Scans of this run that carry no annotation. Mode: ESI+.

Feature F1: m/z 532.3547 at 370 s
* 319.1096 4
* 375.1727 100
* 431.2354 86
* 487.2980 30
* 532.3564 6

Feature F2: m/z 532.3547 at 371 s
* 431.2830 23
* 487.3322 100
* 515.4919 6

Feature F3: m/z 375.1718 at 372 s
* 263.0474 67
* 319.1101 100
* 375.1730 40

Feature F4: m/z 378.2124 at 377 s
* 95.1282 21
* 97.0883 53
* 99.1283 75
* 101.1251 30
* 111.1199 29
* 113.1028 44
* 115.0860 61
* 123.1330 52
* 141.0421 37
* 157.1420 32
* 248.2129 63
* 359.2289 45
* 360.2335 100
* 361.2459 72

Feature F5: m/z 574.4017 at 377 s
* 181.1495 7
* 267.1562 8
* 401.3110 17
* 443.2605 10
* 444.2495 8
* 485.4838 9
* 497.3960 9
* 514.3489 10
* 515.4113 13
* 516.3656 13
* 539.3502 61
* 555.6876 24
* 556.5861 56
* 557.4908 100

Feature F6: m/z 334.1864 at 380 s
* 97.1217 33
* 99.0513 19
* 101.0601 30
* 109.0596 11
* 112.9876 13
* 115.0764 34
* 149.1617 17
* 157.0724 27
* 167.0780 17
* 171.1433 24
* 204.1996 15
* 299.1802 13
* 316.2357 100
* 317.2541 73

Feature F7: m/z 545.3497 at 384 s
* 215.0939 9
* 255.0919 12
* 415.2510 17
* 457.3416 15
* 469.3498 12
* 471.3934 13
* 485.4716 28
* 487.3788 25
* 499.5242 16
* 509.3057 22
* 510.3446 18
* 526.5654 22
* 527.4233 90
* 528.3870 100

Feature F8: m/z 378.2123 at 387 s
* 97.1232 32
* 98.9908 64
* 101.0510 32
* 111.1421 18
* 113.0766 33
* 115.0619 53
* 123.0249 43
* 141.1534 33
* 157.0924 31
* 248.1159 35
* 343.0010 24
* 359.3678 37
* 360.2849 100
* 361.1168 41

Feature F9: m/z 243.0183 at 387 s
* 83.0569 7
* 97.0716 6
* 99.0029 5
* 117.1038 4
* 147.0009 100
* 165.0273 45
* 197.2433 2
* 210.9103 16
* 213.0045 18
* 224.1597 3
* 225.0759 10

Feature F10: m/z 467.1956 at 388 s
* 183.0556 3
* 197.0780 18
* 215.0869 22
* 229.0486 7
* 243.0098 24
* 261.0469 24
* 371.2473 45
* 389.1969 100
* 411.1497 3
* 417.1949 22
* 434.2075 4
* 435.2296 56
* 448.5341 7
* 449.2737 70

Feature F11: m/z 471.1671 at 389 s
* 123.1610 8
* 267.2293 9
* 281.1867 9
* 339.2395 7
* 341.2937 21
* 353.3284 20
* 383.2997 18
* 411.2081 14
* 413.3424 11
* 435.2934 16
* 441.1414 7
* 452.5251 30
* 453.3571 100
* 454.3075 26

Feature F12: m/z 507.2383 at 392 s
* 123.0426 99
* 123.1165 80
* 126.9694 77
* 153.9914 90
* 185.8540 73
* 191.9154 91
* 335.3774 86
* 369.3000 69
* 371.3977 86
* 461.4181 100

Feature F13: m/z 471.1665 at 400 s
* 209.1537 8
* 253.2989 10
* 255.1771 8
* 341.2206 14
* 383.2357 8
* 410.2189 11
* 411.2198 15
* 413.1756 8
* 425.4023 8
* 435.4592 12
* 452.2648 26
* 453.3267 100
* 454.4226 29
* 462.3145 9

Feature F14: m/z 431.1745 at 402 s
* 159.1650 4
* 213.2068 3
* 215.1580 14
* 223.1198 3
* 241.2444 14
* 243.1316 5
* 271.2519 35
* 279.1487 18
* 319.0830 17
* 335.1840 96
* 335.7852 3
* 353.2248 8
* 375.1521 100
* 413.3237 9

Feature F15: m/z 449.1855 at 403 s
* 147.0129 9
* 165.1095 3
* 242.9940 100
* 319.2384 4
* 361.3029 7
* 387.4240 3
* 389.2681 7
* 391.3671 4
* 403.4185 4
* 413.2550 6
* 417.1766 29
* 430.4498 5
* 431.3280 32
* 432.2130 4

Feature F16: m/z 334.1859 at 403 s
* 99.0728 19
* 101.1377 39
* 109.1045 37
* 113.1412 17
* 115.1127 21
* 123.1371 18
* 149.1208 16
* 169.0133 38
* 171.1531 41
* 274.2801 16
* 299.2242 20
* 306.2626 14
* 316.2474 89
* 317.1262 100

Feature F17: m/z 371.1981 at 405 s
* 83.1107 6
* 101.0934 8
* 159.0321 44
* 165.1773 9
* 211.1544 8
* 215.0901 100
* 225.1719 2
* 241.1710 3
* 271.1666 2
* 283.3387 3
* 311.2285 4
* 315.1892 9
* 325.2876 2
* 353.2881 16

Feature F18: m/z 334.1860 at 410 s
* 119.0857 100
* 120.0890 65
* 121.0925 3
* 212.2377 22
* 213.2412 36
* 214.2434 4

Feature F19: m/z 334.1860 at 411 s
* 99.0933 8
* 113.1249 11
* 119.0986 57
* 120.0993 42
* 149.1737 7
* 157.1170 9
* 169.1554 5
* 171.1701 7
* 204.1744 7
* 212.2557 60
* 213.2546 100
* 299.1446 8
* 316.1727 46
* 317.1902 43

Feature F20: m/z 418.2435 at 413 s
* 123.1651 5
* 293.2932 5
* 331.2297 16
* 359.2385 13
* 361.2866 14
* 363.1838 95
* 373.2945 6
* 375.3748 5
* 377.3733 7
* 383.3677 9
* 384.3690 5
* 400.4618 12
* 401.3362 100
* 402.2173 21

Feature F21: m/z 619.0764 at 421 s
* 155.0508 7
* 455.4229 2
* 489.3864 3
* 531.4535 3
* 558.4855 3
* 559.4557 4
* 562.2853 2
* 563.2599 4
* 573.1212 67
* 583.4189 5
* 601.1223 100
* 602.2825 2

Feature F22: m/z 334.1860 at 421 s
* 119.0857 100
* 120.0890 66
* 121.0922 3
* 136.1121 2
* 183.8795 2
* 212.2376 24
* 213.2411 46
* 214.2449 3
* 316.1910 3

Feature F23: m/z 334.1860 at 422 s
* 97.0963 15
* 101.0298 32
* 111.1524 15
* 113.0638 21
* 115.1301 24
* 119.1085 38
* 120.1329 38
* 157.0734 19
* 167.1772 15
* 169.1427 26
* 171.2219 26
* 298.9814 19
* 316.2773 63
* 317.2319 100

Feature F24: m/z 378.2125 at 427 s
* 97.1305 30
* 99.0759 38
* 113.0564 24
* 123.1022 44
* 141.1568 19
* 151.1961 15
* 157.1917 27
* 231.1731 14
* 248.2392 36
* 289.1522 18
* 343.2959 15
* 359.4128 34
* 360.3348 100
* 361.2359 43

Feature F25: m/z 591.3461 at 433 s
* 461.2703 15
* 489.3109 6
* 503.4604 7
* 517.4704 5
* 529.5168 10
* 531.4349 22
* 532.8435 8
* 533.4820 12
* 545.4639 7
* 547.1157 7
* 555.2325 10
* 572.4878 15
* 573.4258 100
* 574.4700 45

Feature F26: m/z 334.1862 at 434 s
* 119.0858 100
* 120.0891 64
* 212.2379 20
* 213.2414 31
* 214.2550 3
* 215.2570 5

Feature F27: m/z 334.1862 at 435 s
* 91.1053 2
* 119.0704 84
* 120.0860 62
* 121.1026 3
* 213.2731 100
* 215.2581 25
* 316.1367 8
* 317.1220 2

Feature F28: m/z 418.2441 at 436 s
* 123.1179 8
* 289.2812 5
* 307.1765 5
* 321.2425 6
* 331.3337 21
* 359.3012 16
* 361.3837 10
* 363.2159 54
* 373.4150 12
* 377.3282 5
* 383.2546 10
* 400.4104 9
* 401.3519 100
* 402.3333 18

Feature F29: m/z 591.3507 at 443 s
* 347.3596 4
* 403.3250 5
* 421.4042 4
* 461.3168 14
* 491.5103 4
* 503.4432 8
* 517.4808 5
* 529.5074 6
* 531.3768 22
* 533.4471 12
* 545.5212 6
* 556.4924 5
* 573.3858 100
* 574.4641 57

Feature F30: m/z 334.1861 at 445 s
* 97.0648 2
* 119.0857 100
* 120.0891 66
* 212.2377 17
* 213.2412 29
* 215.2578 3
* 264.1242 8
* 316.2857 4

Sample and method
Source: Homo sapiens
Instrument: LTQ Orbitrap Velos
Extract: chloroform/methanol lipid phase (MPLEx)
Method: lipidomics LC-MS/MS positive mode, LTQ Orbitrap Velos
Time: 0 h
Treatment: Ebola virus infection
Material: hepatocarcinoma cell line cells
Study: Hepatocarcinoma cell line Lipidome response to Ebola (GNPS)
